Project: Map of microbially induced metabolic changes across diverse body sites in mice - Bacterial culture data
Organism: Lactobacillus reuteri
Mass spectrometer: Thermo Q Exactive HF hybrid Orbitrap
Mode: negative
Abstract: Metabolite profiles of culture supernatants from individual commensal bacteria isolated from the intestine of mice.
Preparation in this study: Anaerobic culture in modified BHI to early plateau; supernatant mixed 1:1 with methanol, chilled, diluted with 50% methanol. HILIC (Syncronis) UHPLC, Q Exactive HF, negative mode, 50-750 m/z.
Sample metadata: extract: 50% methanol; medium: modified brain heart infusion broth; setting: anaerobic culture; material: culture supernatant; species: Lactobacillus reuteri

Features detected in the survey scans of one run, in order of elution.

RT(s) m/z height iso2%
201 309.108 2.8e4 -
201 353.134 2.7e4 -
201 261.063 2.0e4 -
201 250.107 1.9e4 -
201 279.058 1.7e4 -
201 263.102 1.6e4 -
201 351.786 1.5e4 -
201 318.069 1.5e4 -
201 491.249 1.2e4 -
201 451.181 1.2e4 -
201 229.118 1.1e4 -
201 167.055 3.6e4 -
201 102.937 3.2e4 -
201 193.815 3.0e4 -
201 349.789 1.6e4 -
201 243.043 1.4e4 -
202 146.927 1.7e4 -
202 145.926 1.7e4 -
202 411.879 1.5e4 -
202 325.139 1.4e4 -
202 100.926 2.9e4 -
202 89.031 2.9e4 -
202 310.103 2.4e4 -
203 89.009 1.1e5 -
203 89.018 2.7e4 -
204 118.004 1.0e5 -
206 89.031 3.0e4 -
206 320.085 1.3e4 -
206 117.019 1.1e5 -
206 83.025 5.5e4 -
206 89.029 3.8e4 -
206 109.999 2.8e4 -
206 186.954 2.3e4 -
206 250.071 2.1e4 -
206 325.100 1.8e4 -
206 231.966 1.4e4 -
207 89.040 7.7e4 -
207 89.018 3.2e4 -
207 212.055 2.9e4 -
207 89.017 2.7e4 -
207 121.981 2.5e4 -
207 107.956 2.0e4 -
207 209.066 1.5e4 -
208 329.134 5.9e4 -
208 243.097 5.5e4 -
208 100.926 3.4e4 -
208 100.914 3.1e4 -
208 89.028 3.0e4 -
208 89.032 2.4e4 -
208 198.807 1.6e4 -
209 89.030 3.8e4 -
209 89.019 3.4e4 -
209 157.025 2.7e4 -
209 170.045 1.1e4 -
210 266.063 3.7e4 -
210 89.031 2.5e4 -
210 89.019 2.3e4 -
210 158.045 2.2e4 -
210 89.040 1.0e5 -
210 318.736 4.4e4 -
210 196.810 1.3e4 -
211 316.737 1.1e5 -
211 226.829 6.4e4 -
211 224.802 6.4e4 -
211 89.029 2.3e4 -
211 226.801 1.8e4 -
211 287.745 1.7e4 -
211 93.009 1.6e4 -
211 289.742 1.6e4 -
211 344.006 1.2e4 -
211 136.862 1.1e4 -
212 59.996 2.2e4 -
212 89.040 1.0e5 -
212 144.045 1.8e4 -
212 380.712 1.3e4 -
212 182.118 1.2e4 -
213 160.061 3.9e4 -
213 98.949 2.4e4 -
213 330.165 2.1e4 -
214 240.134 5.3e4 -
214 96.960 4.9e4 -
214 269.024 1.4e4 -
214 274.118 1.3e4 -
214 89.040 1.1e5 -
214 124.954 2.9e4 -
214 89.017 2.2e4 -
214 222.810 1.5e4 -
215 89.031 2.1e4 -
215 346.103 1.6e4 -
215 93.009 1.5e4 -
215 246.846 1.3e4 -
216 117.019 7.9e4 -
216 129.019 5.8e4 -
216 227.959 1.3e4 -
216 323.005 1.1e4 -
216 100.914 2.6e4 -
216 243.080 1.6e4 -
216 441.149 1.1e4 -
217 220.064 3.8e4 -
217 174.076 3.3e4 -
217 238.020 2.2e4 -
217 180.878 1.9e4 -
217 173.045 1.5e4 -
217 362.134 1.4e4 -
218 85.999 1.1e5 -
218 89.008 2.1e4 -
218 89.019 2.1e4 -
219 137.891 1.4e4 -
220 318.108 1.7e4 -
220 90.028 1.7e4 -
220 94.004 8.7e4 -
220 102.019 5.8e4 -
220 232.931 4.7e4 -
220 263.123 3.0e4 -
220 272.103 2.5e4 -
220 100.952 2.3e4 -
220 155.082 2.1e4 -
220 289.103 1.7e4 -
220 257.030 1.6e4 -
220 373.171 1.5e4 -
220 285.105 1.2e4 -
220 343.022 1.2e4 -
221 379.134 5.7e4 -
221 311.085 4.9e4 -
221 267.058 4.1e4 -
221 107.025 3.9e4 -
221 144.959 3.1e4 -
221 399.150 2.8e4 -
221 258.108 2.8e4 -
221 284.087 2.3e4 -
221 200.068 2.0e4 -
221 89.017 2.0e4 -
221 221.053 1.8e4 -
221 151.060 1.6e4 -
221 108.020 1.4e4 -
221 298.996 1.4e4 -
221 173.925 1.2e4 -
222 244.970 9.8e4 -
222 241.972 8.1e4 -
222 245.965 4.2e4 -
222 174.040 3.0e4 -
222 306.069 2.3e4 -
222 138.055 1.6e4 -
222 135.894 4.3e4 -
222 224.055 2.3e4 -
222 316.113 2.1e4 -
222 338.095 1.9e4 -
222 245.092 1.7e4 -
222 303.919 1.6e4 -
222 290.134 1.3e4 -
223 89.008 1.1e5 -
223 250.950 7.7e4 -
223 236.092 7.4e4 -
223 306.093 4.4e4 -
223 236.041 3.7e4 -
223 215.959 3.7e4 -
223 144.959 3.0e4 -
223 89.020 2.8e4 -
223 222.810 2.7e4 -
223 263.038 2.6e4 -
223 100.914 2.1e4 -
223 396.000 1.8e4 -
223 173.007 1.5e4 -
223 337.958 1.2e4 -
223 89.008 1.1e5 -
223 155.034 6.0e4 -
223 152.022 4.4e4 -
223 255.059 2.5e4 -
223 173.993 2.3e4 -
223 119.036 2.3e4 -
223 231.043 1.9e4 -
223 296.955 1.6e4 -
223 259.985 1.5e4 -
223 276.875 1.5e4 -
223 241.057 1.4e4 -
223 244.022 1.4e4 -
223 223.033 1.4e4 -
223 270.978 1.2e4 -
224 138.017 4.2e4 -
224 132.900 2.0e4 -
224 278.872 1.8e4 -
224 290.049 1.3e4 -
224 398.101 1.1e4 -
225 89.040 1.0e5 -
225 184.022 7.2e4 -
225 100.952 1.9e4 -
225 244.849 1.5e4 -
225 162.022 1.3e4 -
225 100.915 1.4e4 -
225 283.947 1.2e4 -
225 317.124 1.1e4 -
226 256.962 1.4e4 -
226 206.066 1.1e4 -
227 89.031 1.6e4 -
227 367.149 1.5e4 -
227 89.019 1.2e4 -
227 93.009 6.4e4 -
227 89.009 2.1e4 -
228 231.076 2.5e4 -
228 266.826 1.3e4 -
229 89.008 9.1e4 -
229 215.103 4.6e4 -
229 285.054 1.4e4 -
229 151.947 1.4e4 -
230 148.007 3.4e4 -
231 93.009 8.0e4 -
231 158.900 7.9e4 -
231 230.066 2.9e4 -
231 266.826 2.2e4 -
231 159.899 2.1e4 -
231 247.107 1.4e4 -
232 159.077 1.0e5 -
232 283.102 4.8e4 -
232 176.874 2.0e4 -
232 309.173 2.0e4 -
233 89.008 9.5e4 -
233 312.191 5.2e4 -
233 229.047 2.2e4 -
233 227.959 1.6e4 -
233 193.071 1.4e4 -
234 157.871 2.8e4 -
234 156.066 2.6e4 -
234 299.033 1.9e4 -
234 98.939 9.2e4 -
234 89.040 8.4e4 -
234 222.810 7.1e4 -
234 266.826 4.9e4 -
234 270.941 2.9e4 -
234 325.118 2.4e4 -
234 246.064 1.3e4 -
235 256.093 5.1e4 -
235 300.119 2.4e4 -
235 325.103 1.4e4 -
236 89.040 7.8e4 -
236 290.862 3.0e4 -
236 196.097 2.2e4 -
236 216.821 1.9e4 -
236 412.052 1.3e4 -
236 158.900 1.1e5 -
236 206.854 6.6e4 -
236 293.178 3.4e4 -
236 185.844 2.6e4 -
236 239.827 2.3e4 -
236 259.900 2.2e4 -
236 313.868 2.1e4 -
236 274.857 1.8e4 -
236 214.934 1.7e4 -
236 89.031 1.5e4 -
236 251.851 1.3e4 -
236 90.028 1.2e4 -
237 199.880 1.1e5 -
237 183.847 4.7e4 -
237 155.906 4.6e4 -
237 229.860 4.1e4 -
237 262.833 3.7e4 -
237 245.817 3.4e4 -
237 201.926 2.8e4 -
237 169.989 2.8e4 -
237 285.839 2.8e4 -
237 182.873 2.7e4 -
237 268.821 2.2e4 -
237 208.851 2.1e4 -
237 203.905 2.0e4 -
237 121.913 1.8e4 -
237 343.081 1.7e4 -
237 97.968 1.3e4 -
237 171.885 1.3e4 -
238 276.053 4.4e4 -
238 264.086 1.2e4 -
238 301.833 1.2e4 -
238 187.072 6.6e4 -
238 184.072 4.5e4 -
238 114.934 3.5e4 -
238 249.807 3.4e4 -
238 236.894 2.5e4 -
238 245.815 1.4e4 -
238 114.056 1.3e4 -
239 89.008 8.8e4 -
239 89.039 7.2e4 -
239 146.982 6.4e4 -
239 113.035 5.4e4 -
239 157.871 4.1e4 -
239 216.087 4.0e4 -
239 144.959 3.5e4 -
239 160.841 2.7e4 -
239 157.870 2.7e4 -
239 238.032 2.6e4 -
239 143.046 2.6e4 -
239 89.029 1.4e4 -
240 265.147 7.7e4 -
240 146.045 4.5e4 -
240 184.061 2.4e4 -
240 89.019 2.0e4 -
240 277.103 1.5e4 -
240 159.869 1.4e4 -
240 128.071 1.2e4 -
240 453.270 1.1e4 -
240 116.920 1.1e5 -
240 89.009 7.3e4 -
240 232.974 5.7e4 -
240 292.081 3.0e4 -
241 248.059 2.4e4 -
241 247.108 1.9e4 -
241 145.061 1.7e4 -
241 255.821 1.6e4 -
241 89.018 1.5e4 -
241 89.031 1.4e4 -
241 477.102 1.4e4 -
241 215.885 1.4e4 -
242 295.092 9.4e4 -
242 89.040 8.9e4 -
242 387.164 6.4e4 -
242 195.811 4.1e4 -
242 178.920 3.0e4 -
242 213.888 2.6e4 -
242 364.150 2.3e4 -
242 257.818 2.1e4 -
242 244.849 1.9e4 -
242 310.095 1.7e4 -
242 352.150 1.6e4 -
242 287.745 1.4e4 -
242 136.862 1.4e4 -
242 285.063 1.3e4 -
242 334.103 1.3e4 -
242 289.742 1.3e4 -
242 102.056 1.2e4 -
242 125.873 1.1e4 -
242 274.118 1.1e5 -
242 224.802 7.3e4 -
242 89.009 5.7e4 -
242 318.736 5.1e4 -
242 339.118 4.2e4 -
242 173.962 3.7e4 -
242 226.801 2.7e4 -
242 246.846 2.0e4 -
242 227.959 1.6e4 -
242 320.124 1.4e4 -
242 89.018 1.4e4 -
242 283.092 1.1e4 -
243 229.951 7.2e4 -
243 257.113 3.8e4 -
243 183.040 3.7e4 -
243 97.931 2.4e4 -
243 219.076 2.3e4 -
243 89.030 1.7e4 -
243 314.134 1.5e4 -
243 196.810 1.3e4 -
243 139.051 1.2e4 -
243 380.712 1.1e4 -
244 185.949 2.3e4 -
244 292.092 1.5e4 -
244 314.171 1.4e4 -
244 226.799 1.4e4 -
244 186.953 1.1e4 -
245 244.081 2.7e4 -
245 162.838 2.5e4 -
245 89.040 2.2e4 -
245 148.979 1.5e4 -
245 222.810 5.6e4 -
245 107.025 3.6e4 -
246 201.087 3.2e4 -
246 121.051 2.2e4 -
246 157.050 1.5e4 -
247 227.959 1.3e4 -
247 215.066 1.2e4 -
247 168.066 2.2e4 -
247 421.145 1.8e4 -
248 212.038 6.8e4 -
248 249.807 5.9e4 -
248 390.178 1.4e4 -
249 198.022 3.5e4 -
249 226.829 2.6e4 -
249 242.854 1.8e4 -
249 439.218 1.4e4 -
249 309.173 1.4e4 -
249 82.954 4.0e4 -
249 293.178 2.5e4 -
249 293.048 1.8e4 -
249 127.003 1.7e4 -
249 215.103 1.3e4 -
250 197.092 2.7e4 -
251 213.087 4.1e4 -
251 299.113 3.8e4 -
251 89.019 1.5e4 -
251 208.851 1.4e4 -
251 296.097 1.2e4 -
251 265.147 4.7e4 -
251 314.113 4.3e4 -
251 253.043 4.0e4 -
251 328.186 3.5e4 -
251 391.134 3.5e4 -
251 412.171 2.9e4 -
251 306.967 2.5e4 -
251 121.913 1.9e4 -
251 284.980 1.5e4 -
251 198.076 1.3e4 -
251 265.831 1.1e4 -
251 207.038 1.1e4 -
252 365.118 1.1e5 -
252 180.875 7.5e4 -
